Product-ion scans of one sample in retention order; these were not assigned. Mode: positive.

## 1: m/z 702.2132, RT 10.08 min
149.045:11 167.054:9 223.065:40 225.045:17 267.000:16 281.053:25 285.011:31 297.081:10 299.064:42 301.064:9 341.017:27 342.022:11 355.070:100 356.072:36 357.069:18 359.030:41 360.029:18 361.022:8 371.103:28 429.089:25 430.092:10 445.122:12

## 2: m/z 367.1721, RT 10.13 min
177.086:53 179.065:51 209.078:100 223.092:58 237.108:78

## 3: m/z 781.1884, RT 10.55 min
223.064:6 281.050:3 285.008:3 287.008:3 299.064:7 300.061:4 301.059:4 342.017:3 343.018:2 355.068:11 356.072:9 357.070:10 358.068:2 359.027:2 360.029:3 361.026:4 371.102:3 372.105:3 373.096:4 429.086:3 431.088:3 781.188:100

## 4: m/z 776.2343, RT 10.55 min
149.045:9 223.063:30 224.065:6 225.045:9 281.051:15 285.011:19 297.083:9 299.063:31 300.065:11 341.020:15 355.069:100 356.072:32 357.069:14 359.028:26 360.031:10 361.027:9 371.101:30 372.102:10 429.088:21 431.089:7 445.121:7 446.121:6

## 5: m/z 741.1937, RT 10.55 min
73.047:9 147.065:21 149.045:44 167.055:21 221.084:29 225.044:18 239.094:22 281.051:42 282.051:11 299.062:100 300.061:30 301.060:18 341.017:25 342.019:10 344.976:15 355.071:11 359.030:51 360.026:17 361.024:12 415.037:24 416.039:13 429.092:9

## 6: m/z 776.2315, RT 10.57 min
149.045:9 223.064:22 224.064:8 225.041:13 281.051:21 285.011:16 286.009:9 297.085:10 298.083:11 299.064:38 341.021:13 355.071:100 356.068:43 357.064:34 359.028:41 360.030:18 371.101:34 372.102:10 373.092:11 415.046:8 429.090:38 430.088:18

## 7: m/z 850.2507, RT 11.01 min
223.064:17 225.046:6 266.998:7 281.050:14 285.009:13 297.083:8 299.062:28 300.063:7 341.019:8 355.070:100 356.071:37 357.069:22 359.030:26 360.029:8 371.101:36 372.102:13 373.097:8 429.089:22 430.089:9 431.086:6 445.120:10 447.112:5

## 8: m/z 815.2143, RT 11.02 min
147.066:17 149.045:19 167.055:7 207.035:8 221.084:21 225.044:19 239.096:36 266.998:14 281.051:21 282.052:8 285.011:9 299.062:53 300.064:14 301.060:9 341.015:13 355.070:100 356.072:34 357.065:12 359.029:16 415.034:17 416.040:13 429.087:7

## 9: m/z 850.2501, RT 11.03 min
149.045:12 223.063:30 267.001:8 281.050:14 285.010:12 297.084:12 299.062:33 300.060:13 341.020:9 342.020:9 355.070:100 356.070:27 357.068:16 359.031:35 360.026:10 361.025:13 371.102:41 372.108:9 373.095:13 429.088:33 430.092:11 445.117:14

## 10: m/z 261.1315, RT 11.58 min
107.051:6 115.963:6 189.090:5 192.871:9 245.152:5 261.130:100

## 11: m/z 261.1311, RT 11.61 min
210.884:4 220.879:4 261.130:100

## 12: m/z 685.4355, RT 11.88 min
685.435:100

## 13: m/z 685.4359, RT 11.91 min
685.435:100

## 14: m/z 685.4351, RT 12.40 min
123.042:17 137.060:8 158.961:8 165.051:5 177.091:5 195.099:7 197.079:7 205.045:6 209.077:6 223.092:6 251.091:6 253.104:6 255.126:7 271.109:6 281.139:5 307.150:6 309.172:5 311.146:7 329.153:8 369.187:5 683.360:10 685.436:100

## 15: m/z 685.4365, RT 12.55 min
123.039:7 137.059:6 165.052:6 175.034:6 179.103:7 181.083:21 205.047:6 209.081:9 223.096:6 255.123:8 325.158:6 327.174:5 329.154:7 343.218:5 351.174:6 357.148:5 369.176:6 385.181:6 683.347:7 683.432:8 683.641:5 685.436:100

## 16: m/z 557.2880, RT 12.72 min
90.976:70 123.040:100 137.058:48 163.075:54 175.040:38 181.082:88 193.084:41 197.080:82 209.077:88 221.114:50 235.130:46 237.109:42 251.125:46 253.100:51 267.122:83 293.134:45 295.111:46 295.150:61 329.162:40 351.180:38 554.374:40 555.282:55

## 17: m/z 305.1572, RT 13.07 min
80.949:6 184.887:7 212.238:6 249.111:8 303.142:26 305.157:100

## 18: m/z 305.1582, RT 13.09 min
80.948:7 132.988:5 212.240:9 213.236:4 303.139:23 305.156:100

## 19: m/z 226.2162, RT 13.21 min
84.947:7 98.960:23 99.968:11 100.956:8 101.964:8 107.058:8 114.956:33 115.965:12 116.972:100 117.962:7 117.979:22 118.967:33 119.975:8 124.088:11 126.967:50 127.976:8 128.963:17 132.965:9 137.965:7 143.957:18 145.955:8 148.961:8

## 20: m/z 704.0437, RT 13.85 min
602.022:10 644.011:100 645.009:7 685.971:5

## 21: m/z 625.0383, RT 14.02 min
477.988:4 540.004:12 622.027:100 623.030:18

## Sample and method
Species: Homo sapiens
Mass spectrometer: maXis
Preparation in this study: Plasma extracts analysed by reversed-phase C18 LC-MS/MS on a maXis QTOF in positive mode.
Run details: material: blood plasma; method: C18 reversed phase, positive mode, maXis QTOF
Project: ONR - Human-Plasma - QTOF
